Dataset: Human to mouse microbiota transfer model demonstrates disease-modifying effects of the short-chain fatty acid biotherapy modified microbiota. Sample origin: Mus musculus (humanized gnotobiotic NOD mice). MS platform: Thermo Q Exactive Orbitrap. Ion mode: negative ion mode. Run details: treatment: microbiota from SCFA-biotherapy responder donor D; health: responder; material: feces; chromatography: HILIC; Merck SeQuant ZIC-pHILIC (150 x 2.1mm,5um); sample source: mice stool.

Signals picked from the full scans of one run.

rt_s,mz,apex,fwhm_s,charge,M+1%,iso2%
871,157.0617,2.9e5,15,-,-,-
871,247.1296,2.9e5,16,-,-,-
871,407.1767,2.8e5,8,-,-,-
872,217.0288,2.1e6,19,-,-,-
872,419.1309,1.5e6,31,-,-,-
872,300.1200,8.6e5,37,-,-,-
872,215.1147,7.4e5,15,-,-,-
872,145.0504,5.1e5,34,-,-,-
872,261.0725,4.8e5,21,-,-,-
872,471.1605,4.4e5,16,-,-,-
872,334.1249,4.0e5,15,-,-,-
872,226.0828,3.5e5,7,-,-,-
872,215.0670,3.3e5,44,-,-,-
872,558.6948,3.3e5,21,2,70,-
872,442.1192,2.9e5,18,-,-,-
872,299.0792,2.8e5,38,-,-,-
873,205.0714,1.4e6,38,-,-,-
873,327.1153,4.1e5,25,-,-,-
873,163.0247,3.9e5,19,-,-,-
873,388.1723,3.3e5,17,-,-,-
874,227.0229,4.9e5,29,-,-,-
874,163.0729,3.2e5,17,-,-,-
874,245.0285,3.0e5,36,-,-,-
874,344.1106,2.6e5,18,-,-,-
875,415.1715,3.9e5,62,-,-,-
876,206.0568,9.0e5,35,-,-,-
876,285.0285,8.9e5,18,-,-,-
876,244.0823,7.1e5,19,-,-,-
876,367.1046,6.4e5,18,-,-,-
876,291.1559,4.5e5,16,-,-,-
876,206.0666,4.1e5,11,-,-,-
876,275.0761,3.7e5,22,-,-,-
876,297.0822,2.7e5,40,-,-,-
876,293.0329,2.6e5,35,-,-,-
877,270.0613,1.1e6,22,-,-,-
877,260.0769,1.0e6,36,-,-,-
877,259.0125,7.6e5,18,-,-,-
877,311.0555,7.5e5,39,-,-,-
877,278.0879,6.3e5,30,-,-,-
877,196.0283,5.6e5,23,-,-,-
877,286.1054,4.5e5,26,-,-,-
877,619.1049,2.8e5,15,-,-,-
877,156.0664,2.7e5,59,-,-,-
878,314.1354,1.5e6,16,-,-,-
878,121.0293,9.4e5,22,-,-,-
878,309.1090,6.1e5,18,-,-,-
878,366.1058,3.6e5,25,-,-,-
878,392.1157,3.1e5,21,-,-,-
878,215.0232,2.8e5,26,-,-,-
879,446.1768,6.1e5,40,-,-,-
879,225.0612,5.4e5,26,-,-,-
879,188.9862,3.4e5,33,-,-,-
880,94.9804,2.7e6,15,-,-,-
880,164.0714,1.5e6,28,1,13,-
880,242.0523,1.0e6,47,-,-,-
880,448.1560,3.0e5,20,-,-,-
880,178.0178,2.9e5,16,-,-,-
880,414.1256,2.9e5,35,-,-,-
881,191.0194,1.3e6,19,-,-,-
881,239.0771,8.4e5,28,-,-,-
881,231.0508,5.8e5,102,-,-,-
881,303.1196,5.5e5,18,-,-,-
881,277.0561,3.7e5,30,-,-,-
881,397.1460,3.1e5,35,-,-,-
881,188.1120,3.0e5,15,-,-,-
881,331.1259,2.9e5,23,-,-,-
881,394.1725,2.7e5,22,-,-,-
881,223.1087,5.6e5,14,-,-,-
882,173.0565,1.3e6,15,-,-,-
882,202.0831,7.2e5,16,-,-,-
882,447.1728,3.3e5,53,-,-,-
882,271.1289,3.0e5,26,-,-,-
882,429.1511,3.0e5,23,-,-,-
882,291.1196,2.6e5,33,-,-,-
882,170.9757,2.6e5,22,-,-,-
883,200.0562,2.0e6,35,1,9,-
884,315.1305,1.3e6,18,-,-,-
884,299.0406,6.0e5,16,-,-,-
884,155.0349,3.0e5,67,-,-,-
884,302.1008,2.7e5,29,-,-,-
885,259.0818,6.1e5,18,-,-,-
885,501.0952,4.8e5,14,-,-,-
885,313.1140,3.5e5,15,-,-,-
885,258.0610,2.9e5,45,-,-,-
886,273.0611,1.1e6,37,-,-,-
886,222.9914,9.0e5,17,-,-,-
886,391.1352,5.7e5,23,-,-,-
886,313.0972,4.7e5,15,-,-,-
886,279.0178,4.5e5,16,-,-,-
886,92.0473,3.5e5,16,-,-,-
886,132.0665,3.4e5,24,-,-,-
886,1130.8514,2.5e5,19,-,-,-
886,344.1460,2.5e5,25,-,-,-
887,215.0557,2.2e6,26,-,-,-
887,251.0778,7.0e5,17,-,-,-
887,181.0138,6.5e5,23,-,-,-
887,316.0690,4.5e5,21,-,-,-
887,213.0167,4.3e5,14,-,-,-
887,161.0563,4.1e5,18,-,-,-
887,137.0243,3.8e5,26,-,-,-
887,196.0540,3.3e5,32,-,-,-
888,269.0889,1.5e6,21,-,-,-
888,317.0863,4.3e5,18,-,-,-
888,199.0610,3.2e5,35,-,-,-
888,458.1490,2.5e5,15,-,-,-
889,234.0616,2.2e6,26,1,11,-
889,265.0827,1.7e6,20,-,-,-
889,257.1250,6.2e5,15,-,-,-
889,179.5667,4.1e5,7,-,-,-
889,1003.1930,2.7e5,14,-,-,-
889,103.0592,2.5e5,17,-,-,-
890,241.0354,2.0e6,25,1,11,-
890,300.0842,1.2e6,22,-,-,-
890,222.0438,1.2e6,41,-,-,-
890,301.0528,1.0e6,18,-,-,-
890,290.0701,8.6e5,17,-,-,-
890,335.1457,7.6e5,19,-,-,-
890,349.1610,6.7e5,28,-,-,-
890,129.0192,5.4e5,16,-,-,-
890,312.1197,3.9e5,16,-,-,-
890,204.0876,3.9e5,13,-,-,-
890,337.0618,3.8e5,16,-,-,-
890,364.0647,3.2e5,19,-,-,-
890,354.1038,2.8e5,33,-,-,-
890,223.9941,2.7e5,21,-,-,-
891,94.9804,2.7e6,6,-,-,-
891,286.0598,2.6e6,67,1,9,-
891,304.1025,1.6e6,22,1,15,-
891,202.0031,1.5e6,15,-,-,-
891,153.0553,6.6e5,24,-,-,-
891,271.0569,5.7e5,16,-,-,-
891,319.0663,5.4e5,20,-,-,-
891,272.1248,5.3e5,24,-,-,-
891,169.0308,5.1e5,23,-,-,-
891,526.1006,5.0e5,15,-,-,-
891,300.0488,4.8e5,13,-,-,-
891,435.1140,4.1e5,19,-,-,-
891,528.0983,3.1e5,16,-,-,-
891,418.1575,3.0e5,12,-,-,-
891,382.1255,2.6e5,5,-,-,-
892,232.0459,2.4e6,17,-,-,-
892,146.0614,1.1e6,11,-,-,-
892,245.0775,6.6e5,20,-,-,-
892,208.0201,5.5e5,20,-,-,-
892,184.0614,4.5e5,20,-,-,-
892,487.1685,4.1e5,30,-,-,-
892,343.1251,3.8e5,37,-,-,-
892,486.0891,3.1e5,17,-,-,-
892,291.0714,4.5e5,17,-,-,-
892,180.0777,3.0e5,8,-,-,-
892,420.1329,2.9e5,31,-,-,-
892,249.0070,2.6e5,57,-,-,-
893,152.0595,2.3e6,18,-,-,-
893,326.1092,2.2e6,35,-,-,-
893,150.0228,1.8e6,15,-,-,-
893,147.0431,9.8e5,18,-,-,-
893,331.0542,5.3e5,10,-,-,-
893,186.0258,5.2e5,18,-,-,-
893,445.1567,4.7e5,25,-,-,-
893,251.0556,4.4e5,18,-,-,-
893,185.0566,4.1e5,18,-,-,-
893,488.1617,3.6e5,15,-,-,-
894,184.0014,1.9e6,17,-,-,-
894,276.0723,8.3e5,25,-,-,-
894,416.1186,5.8e5,26,-,-,-
894,244.0457,5.3e5,25,-,-,-
894,228.0511,4.9e5,37,-,-,-
894,280.0924,3.3e5,29,-,-,-
895,224.0674,1.9e6,19,1,12,-
895,146.0337,1.9e6,14,-,-,-
895,146.0648,1.7e6,20,-,-,-
895,290.0876,6.5e5,41,-,-,-
895,241.0022,6.2e5,16,-,-,-
895,209.0452,4.2e5,26,-,-,-
895,453.1018,3.0e5,10,-,-,-
895,365.1195,2.8e5,46,-,-,-
896,340.1250,7.4e5,23,-,-,-
896,280.1046,4.1e5,21,-,-,-
896,330.0955,3.8e5,12,-,-,-
896,280.0487,2.7e5,28,-,-,-
897,348.0911,1.2e6,33,-,-,-
897,243.0618,7.4e5,41,-,-,-
897,297.1452,5.0e5,15,-,-,-
897,263.0403,3.3e5,20,-,-,-
897,250.0573,3.2e5,15,-,-,-
897,187.0360,2.9e5,24,-,-,-
897,298.1040,2.8e5,27,-,-,-
897,179.0441,2.7e5,27,-,-,-
898,308.0985,2.0e6,22,1,13,-
898,174.0562,5.1e5,17,-,-,-
898,248.0231,4.2e5,16,-,-,-
898,329.1347,3.6e5,17,-,-,-
898,430.2296,3.6e5,23,-,-,-
898,418.1923,3.1e5,12,-,-,-
899,274.1043,1.7e6,19,-,-,-
899,355.1504,5.9e5,16,1,29,-
900,131.0348,2.4e6,42,-,-,-
900,201.0387,7.4e5,53,-,-,-
900,306.1191,3.8e5,19,-,-,-
900,296.1612,3.5e5,16,-,-,-
